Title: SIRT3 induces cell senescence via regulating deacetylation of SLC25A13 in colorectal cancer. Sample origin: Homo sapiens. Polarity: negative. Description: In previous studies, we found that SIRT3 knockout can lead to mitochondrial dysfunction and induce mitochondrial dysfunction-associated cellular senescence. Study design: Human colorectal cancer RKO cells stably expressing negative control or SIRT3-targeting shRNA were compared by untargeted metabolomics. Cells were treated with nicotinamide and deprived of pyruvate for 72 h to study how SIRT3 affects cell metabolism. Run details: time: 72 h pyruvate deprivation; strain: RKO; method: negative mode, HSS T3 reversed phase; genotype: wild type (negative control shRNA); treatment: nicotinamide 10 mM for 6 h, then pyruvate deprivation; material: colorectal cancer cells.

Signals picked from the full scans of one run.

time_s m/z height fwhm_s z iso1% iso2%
585 110.042 2.7e5 112 - - -
585 208.096 2.4e5 9 - - -
585 196.071 1.9e5 103 - - -
585 165.076 1.5e5 84 - - -
585 114.934 1.3e5 81 - - -
585 81.044 1.3e5 86 - - -
586 507.185 1.8e5 5 - - -
586 386.210 1.3e5 6 - - -
587 145.085 1.2e6 5 - - -
587 226.107 5.2e5 5 - - -
588 91.028 3.4e5 5 - - -
589 401.076 4.3e5 10 1 23 -
589 217.041 3.9e5 15 - - -
589 185.117 1.5e5 50 - - -
589 667.188 1.2e5 9 - - -
590 200.091 3.8e5 6 - - -
590 384.212 1.4e5 4 - - -
591 421.185 2.5e5 4 - - -
592 112.050 3.1e5 229 - - -
592 91.028 2.4e5 4 - - -
593 556.231 1.6e6 5 1 27 -
593 163.038 2.8e5 11 - - -
593 156.047 2.8e5 5 - - -
593 110.059 2.8e5 4 - - -
593 200.037 1.9e5 4 - - -
594 229.915 3.0e5 4 - - -
594 88.986 2.6e5 3 - - -
594 338.011 2.5e5 4 - - -
594 145.940 1.4e5 123 - - -
594 211.096 1.2e5 8 - - -
595 187.005 1.4e5 22 - - -
596 260.092 7.5e5 5 - - -
596 450.169 2.6e5 4 - - -
597 91.028 3.4e5 8 - - -
597 482.141 1.6e5 4 - - -
598 169.085 1.5e5 56 - - -
599 254.045 1.3e5 5 - - -
599 281.065 1.2e5 16 - - -
600 228.159 1.3e6 6 1 13 -
600 357.220 3.9e5 8 - - -
601 159.101 4.4e5 6 - - -
601 88.986 3.5e5 6 - - -
601 337.186 2.8e5 5 - - -
601 416.246 1.9e5 13 - - -
602 602.309 5.8e5 12 1 28 -
602 146.922 2.7e5 132 - - -
602 473.143 1.8e5 6 - - -
602 260.059 1.7e5 4 - - -
602 429.071 1.2e5 22 - - -
602 189.112 1.2e5 7 - - -
603 171.101 4.3e5 28 - - -
603 329.029 1.4e5 93 - - -
604 193.049 6.9e5 6 - - -
604 269.138 1.7e5 11 - - -
604 207.065 1.4e5 19 - - -
604 251.091 1.4e5 9 - - -
604 423.121 1.2e5 4 - - -
605 475.159 1.8e5 17 - - -
605 82.039 1.7e5 110 - - -
606 146.937 9.1e5 155 - - -
606 370.168 8.0e5 5 - - -
606 90.932 6.7e5 128 - - -
606 283.136 2.9e5 5 - - -
606 338.858 2.5e5 119 - - -
606 260.915 2.2e5 128 - - -
606 148.937 2.0e5 144 - - -
606 180.971 1.7e5 129 - - -
607 137.023 1.6e6 8 1 10 -
607 150.000 1.1e6 5 - - -
607 241.049 6.9e5 6 - - -
607 273.133 6.6e5 5 - - -
607 93.033 3.0e5 10 - - -
607 87.923 2.8e5 149 - - -
607 226.908 2.1e5 74 - - -
607 209.084 1.6e5 24 - - -
607 191.931 1.4e5 143 - - -
607 159.885 1.4e5 111 - - -
608 138.018 1.3e6 6 - - -
608 459.164 4.1e5 16 1 35 -
608 199.046 1.2e5 93 - - -
609 123.900 3.6e5 53 - - -
609 505.170 2.4e5 6 - - -
609 507.185 1.4e5 28 - - -
610 213.112 3.5e5 8 - - -
610 89.924 3.3e5 166 - - -
610 197.888 2.8e5 139 - - -
610 131.035 2.0e5 19 - - -
610 102.955 1.7e5 134 - - -
612 147.066 1.7e5 52 - - -
612 379.232 1.3e5 4 - - -
613 369.227 3.6e5 13 - - -
613 188.932 2.6e5 115 - - -
613 231.122 1.4e5 4 - - -
614 192.927 1.7e6 133 - - -
614 526.221 8.1e5 5 1 25 -
614 189.930 4.9e5 150 - - -
614 365.116 4.6e5 6 - - -
614 91.028 3.4e5 21 - - -
614 355.063 1.2e5 28 - - -
615 464.184 6.3e5 6 1 30 -
615 473.143 1.3e5 7 - - -
616 225.112 3.5e5 10 - - -
616 141.866 2.1e5 56 - - -
616 143.863 1.3e5 30 - - -
617 132.866 1.4e6 75 - - -
617 134.863 7.2e5 71 - - -
617 136.861 3.7e5 70 - - -
617 92.927 2.7e5 171 - - -
617 371.243 1.5e5 15 - - -
617 164.834 1.3e5 33 - - -
618 481.255 1.3e5 33 - - -
619 396.085 4.4e5 6 - - -
619 481.020 2.2e5 5 - - -
619 418.068 2.2e5 4 - - -
620 289.100 1.7e6 6 1 18 -
620 401.077 7.3e5 7 - - -
620 479.020 2.7e5 5 - - -
620 379.096 1.9e5 4 - - -
620 163.023 1.6e5 11 - - -
620 114.054 1.5e5 5 - - -
620 165.054 1.4e5 18 - - -
621 336.857 1.8e5 47 - - -
622 527.354 1.1e6 5 1 34 -
622 505.170 1.7e5 7 - - -
623 310.162 1.2e6 5 - - -
623 426.144 4.3e5 5 - - -
623 498.169 4.1e5 5 - - -
623 305.170 4.0e5 4 - - -
623 278.152 3.6e5 5 - - -
623 388.105 3.1e5 5 - - -
623 225.148 2.5e5 5 - - -
623 390.105 2.4e5 5 - - -
623 241.573 1.6e5 36 - - -
624 342.100 3.6e5 5 - - -
624 491.190 3.0e5 11 - - -
625 159.101 3.8e5 7 - - -
625 91.028 2.6e5 4 - - -
625 457.149 1.8e5 11 - - -
625 91.919 1.3e5 12 - - -
626 412.316 1.1e6 4 - - -
626 571.287 8.1e5 89 - - -
626 269.121 5.1e5 59 - - -
626 323.027 1.6e5 133 - - -
627 134.071 1.5e5 64 - - -
628 297.242 1.5e5 71 - - -
628 553.368 1.3e5 28 - - -
628 96.055 1.2e5 38 - - -
629 163.038 1.5e5 35 - - -
630 248.079 1.0e6 95 - - -
630 248.096 9.1e5 5 - - -
630 255.116 6.0e5 5 - - -
630 311.092 3.7e5 4 - - -
630 201.148 1.8e5 18 - - -
631 221.081 1.9e5 13 - - -
631 131.035 1.5e5 8 - - -
632 443.169 9.9e5 6 - - -
632 194.923 6.8e5 159 - - -
632 489.175 6.5e5 6 - - -
632 255.065 5.0e5 6 - - -
632 227.127 3.9e5 9 - - -
632 253.143 1.8e5 6 - - -
633 91.028 2.6e5 8 - - -
633 507.327 1.2e5 11 - - -
633 114.934 1.2e5 16 - - -
634 244.136 5.2e5 13 - - -
634 539.316 1.2e5 11 - - -
635 173.117 3.6e5 6 - - -
635 329.029 1.4e5 26 - - -
635 636.261 1.2e5 9 - - -
637 505.170 1.9e5 15 - - -
637 185.117 1.8e5 36 - - -
637 181.972 1.8e5 5 - - -
637 459.164 1.7e5 9 - - -
637 176.045 1.2e5 9 - - -
638 165.977 8.5e5 5 - - -
638 635.258 3.3e5 62 - - -
639 285.206 3.6e5 10 - - -
639 154.989 1.7e5 4 - - -
639 289.067 1.3e5 155 - - -
640 183.003 4.3e5 6 - - -
641 151.038 3.3e5 10 - - -
641 657.388 1.8e5 9 - - -
642 129.974 3.8e5 180 - - -
642 478.328 2.0e5 46 - - -
642 249.098 1.8e5 6 - - -
642 182.008 1.7e5 30 - - -
642 855.656 1.3e5 6 - - -
643 229.143 1.1e6 5 - - -
643 197.806 6.8e5 11 - - -
643 387.285 6.7e5 5 - - -
643 475.195 5.3e5 7 - - -
643 195.809 5.1e5 23 - - -
643 487.159 2.5e5 12 - - -
644 256.191 6.6e5 5 - - -
644 152.033 5.0e5 7 - - -
644 199.803 3.1e5 25 - - -
645 884.534 5.9e5 81 - - -
645 886.550 5.5e5 74 - - -
645 353.232 1.9e5 17 - - -
645 622.305 1.6e5 24 - - -
645 233.153 1.2e5 17 - - -
646 149.059 3.2e5 5 - - -
646 91.028 3.1e5 42 - - -
646 507.271 3.0e5 87 - - -
646 508.180 2.1e5 4 - - -
646 113.987 1.3e5 154 - - -
646 641.209 1.3e5 5 - - -
648 598.306 6.8e5 80 - - -
648 241.071 4.5e5 85 - - -
648 572.290 2.3e5 81 - - -
648 746.506 1.5e5 7 - - -
648 215.164 1.3e5 15 - - -
649 857.515 6.3e5 85 - - -
649 623.258 1.7e5 77 - - -
649 327.216 1.5e5 21 - - -
650 883.531 1.1e6 88 - - -
650 253.143 9.1e5 6 - - -
650 135.043 1.2e5 11 - - -
651 157.060 1.7e5 13 - - -
651 517.133 1.7e5 13 - - -
651 83.063 1.4e5 83 - - -
651 271.227 1.2e5 17 - - -
652 153.867 3.3e5 30 - - -
652 480.271 1.2e5 11 - - -
653 468.271 1.1e6 6 1 28 -
653 445.185 6.8e5 6 1 31 -
653 524.333 2.5e5 16 - - -
653 155.864 2.4e5 31 - - -
653 746.498 1.3e5 7 - - -
653 269.081 1.3e5 4 - - -
654 885.546 1.1e6 79 - - -
654 600.321 1.1e6 93 - - -
654 173.117 5.3e5 7 - - -
654 258.152 2.2e5 13 - - -
654 86.284 2.1e5 22 - - -
655 556.323 1.1e6 5 1 25 -
655 506.323 4.1e5 95 1 39 -
655 169.085 3.6e5 7 - - -
655 163.896 2.5e5 43 - - -
655 284.186 2.4e5 10 - - -
655 455.240 1.3e5 25 - - -
656 200.118 1.4e6 9 1 13 -
656 269.138 1.3e6 8 1 16 -
656 619.286 1.2e6 57 1 41 -
656 173.924 8.0e5 50 - - -
656 324.199 7.5e5 4 - - -
656 858.518 3.0e5 86 - - -
656 641.208 2.0e5 6 - - -
656 861.546 1.6e5 6 - - -
656 713.493 1.5e5 11 - - -
656 113.987 1.3e5 24 - - -
656 461.180 1.3e5 5 - - -
657 480.308 7.4e5 98 1 28 -
657 329.232 5.7e5 10 - - -
657 811.530 4.9e5 62 - - -
657 481.040 4.4e5 4 - - -
657 510.290 4.4e5 47 - - -
657 315.180 3.7e5 4 - - -
657 437.266 2.5e5 74 - - -
657 888.621 2.5e5 59 - - -
657 887.554 2.0e5 62 - - -
657 822.565 1.4e5 14 - - -
657 531.271 1.3e5 21 - - -
657 819.549 1.3e5 8 - - -
658 343.071 1.3e6 7 1 22 -
658 297.118 7.0e5 5 - - -
658 439.151 6.3e5 5 - - -
658 469.255 4.0e5 60 - - -
658 333.090 2.0e5 5 - - -
658 279.086 1.5e5 4 - - -
659 297.242 1.6e5 30 - - -
659 177.076 1.3e5 6 - - -
659 239.076 1.3e5 8 - - -
660 422.230 4.9e5 5 - - -
660 480.344 2.2e5 42 - - -
660 171.945 1.9e5 37 - - -
660 310.176 1.3e5 34 - - -
660 86.171 1.2e5 20 - - -
661 289.068 8.9e5 6 - - -
661 283.109 4.2e5 33 - - -
661 350.008 3.5e5 5 - - -
661 290.196 2.7e5 7 - - -
661 177.090 2.5e5 4 - - -
661 89.510 1.5e5 25 - - -
662 835.529 1.7e6 81 1 33 -
662 529.275 2.2e5 51 - - -
662 89.174 1.7e5 72 - - -
662 104.024 1.6e5 11 - - -
662 532.300 1.3e5 40 - - -
663 243.159 1.1e6 6 - - -
663 187.132 4.4e5 6 - - -
663 622.305 1.8e5 30 - - -
663 559.285 1.4e5 15 - - -
664 309.173 8.2e5 49 - - -
664 582.281 3.3e5 63 1 45 -
664 595.287 3.2e5 39 - - -
664 489.175 2.3e5 6 - - -
664 584.297 1.7e5 54 - - -
664 92.288 1.5e5 47 - - -
664 86.170 1.4e5 49 - - -
664 100.924 1.4e5 8 - - -
664 845.531 1.2e5 6 - - -
665 380.219 1.5e6 5 - - -
665 554.287 3.1e5 61 - - -
665 311.222 1.5e5 7 - - -
665 861.546 1.4e5 12 - - -
665 721.539 1.3e5 7 - - -
665 233.153 1.2e5 18 - - -
666 422.230 8.3e5 5 - - -
667 286.128 1.0e6 5 - - -
667 166.049 3.1e5 16 - - -
667 494.324 2.1e5 59 - - -
667 219.050 1.6e5 12 - - -
667 255.159 1.4e5 7 - - -
668 445.185 3.9e5 7 - - -
668 468.271 3.7e5 4 - - -
668 117.054 1.8e5 16 - - -
668 149.059 1.8e5 5 - - -
668 525.280 1.8e5 35 - - -
668 323.167 1.5e5 51 - - -
668 158.044 1.5e5 8 - - -
669 491.190 1.3e6 7 - - -
669 775.593 4.7e5 63 - - -
669 89.509 1.7e5 34 - - -
669 183.933 1.6e5 23 - - -
670 473.180 1.1e6 7 1 27 -
670 585.302 2.1e5 57 - - -
670 141.018 1.5e5 30 - - -
671 810.526 8.5e5 77 - - -
671 331.248 6.0e5 5 - - -
671 448.305 3.8e5 5 - - -
671 248.580 3.6e5 61 - - -
671 556.322 3.3e5 5 - - -
671 463.281 2.8e5 80 - - -
671 502.293 2.6e5 30 - - -
671 113.059 1.5e5 13 - - -
671 86.395 1.4e5 32 - - -
672 446.230 2.3e5 9 - - -
672 333.134 2.2e5 32 - - -
672 859.527 1.9e5 62 - - -
672 837.537 1.4e5 11 - - -
673 241.143 8.5e5 5 - - -
673 787.530 7.2e5 86 - - -
673 436.281 4.5e5 22 - - -
673 526.256 3.6e5 49 - - -
673 552.271 3.5e5 66 - - -
673 511.303 3.1e5 71 - - -
673 197.153 2.3e5 4 - - -
673 889.624 1.4e5 53 - - -
673 83.281 1.3e5 23 - - -
673 539.317 1.2e5 11 - - -
674 282.206 1.3e6 5 - - -
674 621.302 4.4e5 75 - - -
674 534.282 3.2e5 14 - - -
674 872.561 3.0e5 54 - - -
674 673.376 2.1e5 4 - - -
674 99.043 1.6e5 13 - - -
674 102.955 1.4e5 48 - - -
675 214.133 8.4e5 7 - - -
675 227.127 6.7e5 5 - - -
675 96.836 5.1e5 18 - - -
675 898.575 1.6e5 13 - - -
676 786.526 1.4e6 79 - - -
676 824.542 1.1e6 62 - - -
676 790.556 8.1e5 68 - - -
676 313.237 6.5e5 10 1 27 -
676 760.510 6.0e5 72 1 45 -
676 382.071 5.4e5 4 - - -
676 89.399 4.7e5 69 - - -
676 299.148 4.4e5 6 - - -
676 321.131 4.1e5 4 - - -
676 287.222 3.8e5 5 - - -
676 853.576 3.5e5 58 1 85 -
676 733.547 3.4e5 44 - - -
676 816.498 2.6e5 38 - - -
676 507.290 2.5e5 43 - - -
676 83.064 2.5e5 66 - - -
676 687.477 2.4e5 63 - - -
676 764.519 2.4e5 6 - - -
676 773.530 1.6e5 54 - - -
676 86.395 1.6e5 11 - - -
676 564.328 1.6e5 22 - - -
676 857.670 1.4e5 51 - - -
677 750.521 1.8e6 70 - - -
677 745.547 1.6e6 76 - - -
677 566.344 1.3e6 64 1 39 -
677 540.329 1.1e6 68 - - -
677 790.593 6.8e5 64 1 45 -
677 772.509 4.2e5 58 1 35 -
677 760.547 3.9e5 40 1 46 -
677 746.500 2.8e5 20 - - -
677 839.596 2.4e5 63 - - -
677 520.266 1.9e5 19 - - -
677 724.501 1.4e5 12 - - -
677 815.597 1.4e5 19 - - -
677 864.608 1.2e5 10 - - -
677 92.401 1.2e5 43 - - -
678 690.300 2.5e5 57 - - -
678 815.553 2.2e5 77 - - -
678 213.112 1.4e5 9 - - -
